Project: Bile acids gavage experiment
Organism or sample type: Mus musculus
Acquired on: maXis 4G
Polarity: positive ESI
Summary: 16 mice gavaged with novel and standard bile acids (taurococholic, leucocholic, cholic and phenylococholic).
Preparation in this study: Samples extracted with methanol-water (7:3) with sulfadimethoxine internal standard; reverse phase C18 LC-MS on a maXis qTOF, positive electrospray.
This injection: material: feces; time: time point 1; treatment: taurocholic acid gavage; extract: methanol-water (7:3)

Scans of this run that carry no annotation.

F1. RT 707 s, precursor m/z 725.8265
99.0888 / 8, 117.0966 / 17, 133.0905 / 10, 155.0672 / 8, 157.1218 / 10, 175.1366 / 11, 177.1135 / 7, 186.1254 / 28, 191.1267 / 13, 202.1184 / 7, 213.1176 / 11, 215.1303 / 8, 226.9465 / 11, 265.1042 / 11, 273.1709 / 8, 273.6946 / 7, 313.2002 / 8, 321.1985 / 8, 349.2490 / 7, 351.1805 / 8, 371.2384 / 9, 380.2480 / 10, 389.2526 / 9, 409.1922 / 7, 409.2681 / 19, 429.2857 / 7, 447.2853 / 10, 495.3470 / 9, 505.3328 / 11, 621.4155 / 13, 679.4594 / 13, 685.4346 / 100, 686.3684 / 7, 686.4448 / 44, 687.4460 / 14, 723.5443 / 7

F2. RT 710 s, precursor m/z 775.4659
200.1380 / 3, 359.2628 / 4, 639.4150 / 4, 639.4990 / 100, 640.4988 / 35, 641.5021 / 12

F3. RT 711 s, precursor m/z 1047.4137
147.0980 / 5, 158.9679 / 6, 163.0013 / 6, 226.9521 / 100, 228.9492 / 6, 294.9388 / 13, 298.9519 / 5, 362.9237 / 65, 363.9325 / 7, 381.1822 / 6, 383.2060 / 8, 385.1707 / 5, 430.9055 / 22, 431.9171 / 8, 455.2263 / 5, 461.3005 / 6, 552.9519 / 5, 1045.6295 / 6

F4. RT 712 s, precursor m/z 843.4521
90.9824 / 12, 115.0801 / 4, 147.1049 / 5, 158.9648 / 58, 215.1628 / 4, 223.1240 / 3, 226.9523 / 100, 227.1305 / 4, 228.9543 / 5, 237.1570 / 3, 273.1941 / 3, 279.1682 / 3, 347.2240 / 3, 363.1714 / 6, 379.1841 / 4, 383.2037 / 4, 409.2452 / 3, 448.2665 / 4, 485.3173 / 3, 573.5272 / 3, 639.5003 / 6

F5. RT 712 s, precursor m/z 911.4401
158.9666 / 11, 226.9525 / 100, 227.9584 / 4, 294.9400 / 12, 639.4899 / 5, 640.4962 / 4

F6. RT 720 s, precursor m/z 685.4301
685.4321 / 100

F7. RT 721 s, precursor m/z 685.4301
685.4323 / 100

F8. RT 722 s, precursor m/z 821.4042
83.0841 / 4, 157.1304 / 3, 158.0406 / 6, 158.1099 / 4, 158.1581 / 4, 163.0453 / 4, 195.1469 / 4, 201.1398 / 5, 203.1575 / 3, 205.1063 / 4, 219.0733 / 4, 226.9518 / 11, 270.9722 / 5, 274.1902 / 4, 279.1084 / 4, 313.1322 / 3, 327.2211 / 3, 347.1768 / 3, 359.2250 / 4, 367.0239 / 3, 411.0549 / 3, 419.1730 / 3, 425.2028 / 3, 449.2096 / 3, 505.3289 / 3, 564.3289 / 3, 611.9978 / 3, 616.5711 / 4, 626.8862 / 3, 685.4340 / 100, 686.2759 / 3, 686.3475 / 5, 686.4388 / 50, 687.4380 / 12

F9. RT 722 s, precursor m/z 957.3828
90.9837 / 8, 158.9663 / 7, 226.9522 / 100, 227.9572 / 5, 233.1722 / 4, 237.1080 / 14, 244.1629 / 4, 291.1181 / 5, 293.1345 / 31, 293.1703 / 9, 294.1765 / 4, 294.9344 / 12, 295.0984 / 5, 295.1491 / 83, 296.1508 / 12, 297.0029 / 7, 298.1224 / 4, 329.1835 / 4, 361.1617 / 4, 371.2151 / 4, 382.2942 / 4, 389.2473 / 6, 425.3183 / 5, 430.8918 / 5, 440.2957 / 5, 447.2968 / 6, 483.2629 / 5, 499.1165 / 4, 555.2642 / 4, 606.5032 / 4, 619.0016 / 4, 621.4123 / 4, 685.4302 / 26, 686.4379 / 6, 716.8027 / 4

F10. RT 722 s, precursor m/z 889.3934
90.9842 / 5, 133.0933 / 6, 158.9652 / 25, 173.0202 / 4, 175.0297 / 4, 193.0906 / 5, 200.9551 / 4, 226.9511 / 100, 227.1098 / 4, 227.1301 / 6, 227.9478 / 10, 237.1086 / 4, 243.0181 / 5, 277.1465 / 4, 332.1284 / 5, 351.2247 / 5, 353.2011 / 4, 362.9296 / 6, 391.1738 / 4, 477.2374 / 5, 498.9231 / 6, 549.1733 / 5, 685.4388 / 4, 817.5602 / 4

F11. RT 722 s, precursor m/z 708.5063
123.0423 / 4, 135.0052 / 6, 158.9630 / 9, 162.9954 / 4, 179.0735 / 5, 197.1918 / 5, 226.9551 / 9, 239.1011 / 6, 251.1343 / 6, 265.0652 / 4, 267.0925 / 5, 338.1874 / 5, 353.1849 / 6, 357.2260 / 5, 371.2411 / 5, 421.2497 / 5, 439.2003 / 20, 495.2610 / 100, 496.2633 / 33, 497.2711 / 5, 551.1937 / 5, 551.2711 / 8, 551.3247 / 89, 552.3270 / 36, 553.3316 / 8, 554.3395 / 6, 607.3194 / 5, 607.3871 / 75, 608.3908 / 51, 609.3924 / 5, 639.5119 / 6, 663.3804 / 4, 663.4490 / 57, 664.4481 / 24, 665.4591 / 5, 666.4491 / 5

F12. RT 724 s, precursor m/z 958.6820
101.1005 / 5, 193.1355 / 6, 217.1384 / 5, 226.9517 / 45, 244.1824 / 8, 293.1382 / 11, 293.1722 / 15, 294.1336 / 14, 294.9338 / 24, 295.1515 / 100, 295.1918 / 6, 296.1503 / 7, 297.1000 / 8, 297.1297 / 8, 297.1646 / 6, 298.9857 / 5, 299.2088 / 5, 343.0694 / 5, 587.5423 / 5, 638.8493 / 5, 685.4348 / 10, 686.4402 / 5, 687.4529 / 9, 954.7513 / 6

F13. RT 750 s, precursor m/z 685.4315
133.1071 / 3, 163.0796 / 3, 176.0667 / 5, 179.0661 / 2, 181.0825 / 4, 195.1065 / 3, 198.0517 / 3, 209.0786 / 3, 225.0709 / 4, 226.9512 / 6, 227.9618 / 3, 239.1189 / 3, 243.0602 / 3, 253.1343 / 3, 263.1652 / 3, 301.0575 / 2, 301.1637 / 3, 309.1328 / 4, 312.2999 / 2, 334.9975 / 2, 343.1617 / 3, 345.0508 / 3, 345.1541 / 4, 349.0822 / 3, 366.1862 / 3, 382.1933 / 3, 395.2829 / 3, 399.0244 / 2, 489.9143 / 3, 549.3408 / 3, 556.3707 / 3, 615.5020 / 3, 668.5875 / 2, 683.5770 / 3, 683.6230 / 3, 685.4323 / 100

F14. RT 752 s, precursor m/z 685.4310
124.0459 / 3, 135.0076 / 5, 162.0602 / 3, 179.0677 / 6, 180.0716 / 3, 197.0800 / 2, 200.9746 / 3, 226.9503 / 7, 230.9870 / 3, 237.1107 / 3, 255.0243 / 3, 268.1334 / 3, 271.0156 / 2, 282.1450 / 3, 294.0981 / 3, 313.2669 / 2, 325.1302 / 2, 337.1595 / 2, 343.1147 / 3, 411.1943 / 5, 491.3214 / 4, 599.5322 / 3, 683.4151 / 4, 685.4331 / 100

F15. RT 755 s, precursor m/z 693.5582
95.0905 / 3, 134.0158 / 3, 147.1071 / 3, 148.9850 / 3, 153.0436 / 3, 161.1187 / 3, 163.0749 / 3, 177.0959 / 3, 179.0643 / 6, 195.1003 / 3, 216.9240 / 4, 226.9494 / 7, 227.9552 / 4, 237.1066 / 3, 251.1258 / 4, 273.1363 / 2, 295.1515 / 3, 310.3075 / 3, 311.2809 / 4, 353.2590 / 15, 354.2577 / 7, 354.9905 / 2, 364.2825 / 3, 421.2280 / 3, 424.9161 / 2, 425.2036 / 3, 460.8836 / 3, 552.3668 / 3, 593.3745 / 2, 625.2750 / 3, 691.5281 / 3, 693.5623 / 100

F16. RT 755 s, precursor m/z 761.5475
133.0515 / 6, 135.0018 / 9, 137.0138 / 6, 157.1267 / 6, 158.9670 / 9, 174.9936 / 5, 181.0854 / 5, 185.1257 / 7, 186.1242 / 6, 191.1278 / 6, 193.0845 / 8, 194.1248 / 6, 195.0934 / 6, 203.0719 / 7, 211.0926 / 6, 213.1082 / 6, 226.9538 / 16, 251.1747 / 7, 256.9630 / 6, 263.1637 / 6, 286.8811 / 6, 295.1957 / 6, 300.0156 / 6, 327.1770 / 6, 342.2264 / 6, 351.1324 / 7, 397.2068 / 6, 414.9202 / 6, 423.2144 / 8, 507.2343 / 7, 509.0785 / 6, 692.3878 / 6, 693.5613 / 100, 694.5111 / 8, 694.5671 / 47, 695.5842 / 17

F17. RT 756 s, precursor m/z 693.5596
101.0764 / 2, 111.1189 / 2, 115.0431 / 3, 135.0022 / 3, 143.1120 / 2, 158.9699 / 3, 175.0351 / 3, 176.0697 / 2, 179.0717 / 5, 197.0814 / 3, 226.9472 / 5, 253.1418 / 2, 263.0448 / 2, 281.1048 / 2, 285.0086 / 4, 289.1121 / 2, 303.1436 / 2, 317.2020 / 2, 318.0990 / 2, 353.2635 / 16, 363.2901 / 2, 369.1783 / 2, 372.8787 / 2, 377.1434 / 2, 389.2507 / 2, 411.1978 / 2, 425.2107 / 2, 445.2733 / 2, 458.3167 / 2, 514.2244 / 2, 517.3582 / 2, 537.1115 / 2, 621.3332 / 2, 691.5370 / 2, 693.5624 / 100

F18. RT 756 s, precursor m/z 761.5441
132.9968 / 5, 137.0598 / 4, 157.1106 / 6, 158.9650 / 6, 175.1332 / 7, 177.0588 / 4, 179.0727 / 6, 195.0641 / 6, 195.1031 / 5, 200.1386 / 4, 203.1718 / 7, 218.0821 / 6, 226.9524 / 28, 229.0388 / 6, 244.9734 / 4, 266.1776 / 6, 271.8461 / 5, 311.0856 / 4, 319.1785 / 5, 334.1676 / 4, 364.7421 / 4, 410.7632 / 4, 437.3259 / 5, 450.7394 / 6, 475.2755 / 4, 493.2977 / 5, 511.1131 / 5, 560.8770 / 5, 676.2928 / 4, 679.4232 / 4, 686.4171 / 4, 693.4834 / 5, 693.5662 / 100, 694.5757 / 30, 695.5742 / 6, 753.4798 / 4

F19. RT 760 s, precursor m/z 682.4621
143.0437 / 30, 151.0775 / 31, 165.0545 / 28, 169.0794 / 25, 206.1201 / 33, 226.9526 / 100, 256.9471 / 26, 270.9736 / 87, 309.1741 / 35, 342.0286 / 26, 354.8886 / 26, 367.1737 / 40, 383.1728 / 27, 384.1926 / 29, 411.2051 / 28, 412.0873 / 27, 476.9344 / 25, 538.2942 / 26, 563.3610 / 26, 607.3949 / 38, 615.4973 / 26, 663.4495 / 39, 664.4518 / 35, 679.5809 / 27

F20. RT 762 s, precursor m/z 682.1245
89.0628 / 41, 98.9998 / 41, 103.0829 / 39, 109.0326 / 43, 158.9632 / 40, 187.0362 / 42, 212.0974 / 33, 221.1166 / 34, 226.9488 / 100, 237.1071 / 73, 270.9731 / 45, 305.2514 / 34, 320.1476 / 41, 325.1458 / 33, 325.1732 / 33, 327.0039 / 51, 335.1624 / 34, 339.1400 / 33, 341.0764 / 34, 353.2300 / 34, 362.9122 / 37, 411.1691 / 36, 411.2182 / 48, 455.2867 / 37, 463.2349 / 37, 476.8701 / 33, 532.0961 / 44, 546.4805 / 37, 547.3205 / 37, 549.4429 / 34, 607.3814 / 52, 615.4893 / 98, 679.3441 / 39, 679.4376 / 37

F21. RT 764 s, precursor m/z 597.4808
85.0648 / 7, 135.0053 / 6, 147.0103 / 5, 158.9691 / 5, 170.0570 / 5, 181.0899 / 9, 191.0305 / 6, 193.0828 / 5, 195.0995 / 7, 208.0676 / 5, 211.0969 / 5, 226.9502 / 12, 231.0557 / 5, 235.1302 / 10, 237.0644 / 4, 237.1056 / 23, 238.1148 / 7, 251.1289 / 7, 256.9571 / 4, 259.1292 / 6, 261.0787 / 6, 293.1360 / 5, 307.1539 / 7, 310.1637 / 6, 311.1432 / 6, 312.1496 / 7, 312.3207 / 6, 327.1130 / 6, 329.0836 / 4, 347.2247 / 4, 365.1886 / 5, 367.1915 / 6, 367.2206 / 6, 527.3185 / 5, 597.4810 / 100

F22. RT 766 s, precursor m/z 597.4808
95.0534 / 3, 123.0435 / 6, 158.0180 / 4, 181.0834 / 6, 193.0840 / 11, 219.0939 / 3, 226.9496 / 6, 237.1104 / 7, 237.9819 / 3, 251.1304 / 6, 253.1093 / 4, 253.1395 / 4, 259.1240 / 4, 267.1275 / 3, 284.1262 / 4, 286.0478 / 4, 301.1489 / 4, 305.1815 / 4, 307.1391 / 4, 309.1298 / 5, 312.3309 / 6, 410.2549 / 4, 425.1580 / 3, 457.4215 / 4, 595.3257 / 4, 597.4851 / 100

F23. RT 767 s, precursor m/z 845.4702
87.0534 / 6, 90.9801 / 15, 135.9960 / 7, 157.1198 / 6, 158.9649 / 100, 159.1415 / 5, 162.0607 / 6, 177.1148 / 6, 183.0942 / 7, 219.1261 / 6, 226.9494 / 93, 227.9509 / 7, 249.1143 / 6, 255.0541 / 6, 277.1349 / 8, 309.1427 / 5, 324.1418 / 7, 361.1196 / 5, 400.1872 / 7, 402.7396 / 6, 403.1956 / 6, 432.9444 / 5, 433.2116 / 6, 439.2296 / 6, 441.2419 / 5, 544.4042 / 6, 823.5620 / 5

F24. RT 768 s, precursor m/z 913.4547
90.9827 / 3, 101.1009 / 3, 131.0896 / 3, 131.1074 / 3, 158.9674 / 15, 159.1301 / 3, 173.0599 / 3, 177.1136 / 4, 191.1334 / 4, 197.0770 / 4, 226.9515 / 100, 227.1179 / 4, 228.9608 / 4, 238.9850 / 5, 249.1085 / 3, 273.0313 / 4, 291.3166 / 3, 294.9431 / 10, 299.0122 / 3, 347.1478 / 3, 394.1962 / 3, 527.2521 / 4, 641.5101 / 5

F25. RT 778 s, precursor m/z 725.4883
103.0191 / 7, 117.1007 / 7, 181.0870 / 5, 199.0993 / 6, 202.8964 / 6, 204.0399 / 6, 215.1625 / 7, 216.1360 / 7, 237.1130 / 10, 239.0852 / 6, 244.1693 / 12, 251.1205 / 6, 266.1031 / 6, 291.1451 / 6, 311.1546 / 6, 312.9914 / 8, 314.9324 / 7, 317.0016 / 5, 319.1157 / 8, 362.9225 / 8, 363.2770 / 5, 382.1822 / 9, 395.1812 / 5, 408.9783 / 6, 432.2652 / 6, 435.2645 / 6, 438.2223 / 6, 439.2135 / 6, 498.8987 / 7, 615.0797 / 6, 685.3511 / 8, 685.4337 / 100, 686.4309 / 32, 687.4572 / 9, 707.4407 / 6, 723.4059 / 6

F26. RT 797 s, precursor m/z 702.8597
158.9658 / 16, 226.9514 / 100, 227.9533 / 4, 294.9378 / 7, 362.9240 / 13, 430.9116 / 5

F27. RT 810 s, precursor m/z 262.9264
84.9648 / 79, 102.9749 / 15, 123.0862 / 16, 132.9326 / 21, 148.9413 / 18, 149.0092 / 23, 158.9312 / 24, 168.9494 / 16, 176.9403 / 20, 188.9744 / 48, 194.9493 / 42, 196.9470 / 19, 198.9660 / 16, 199.9334 / 15, 200.9709 / 24, 208.9267 / 29, 210.9238 / 26, 214.9279 / 28, 216.9243 / 17, 216.9715 / 16, 220.9686 / 21, 224.9421 / 33, 228.9243 / 15, 234.9353 / 17, 234.9689 / 17, 236.9485 / 33, 238.9204 / 20, 238.9487 / 23, 244.9251 / 19, 248.9377 / 16, 250.9423 / 47, 252.9445 / 100, 254.9575 / 83, 255.9613 / 20, 256.9582 / 55, 258.9617 / 20
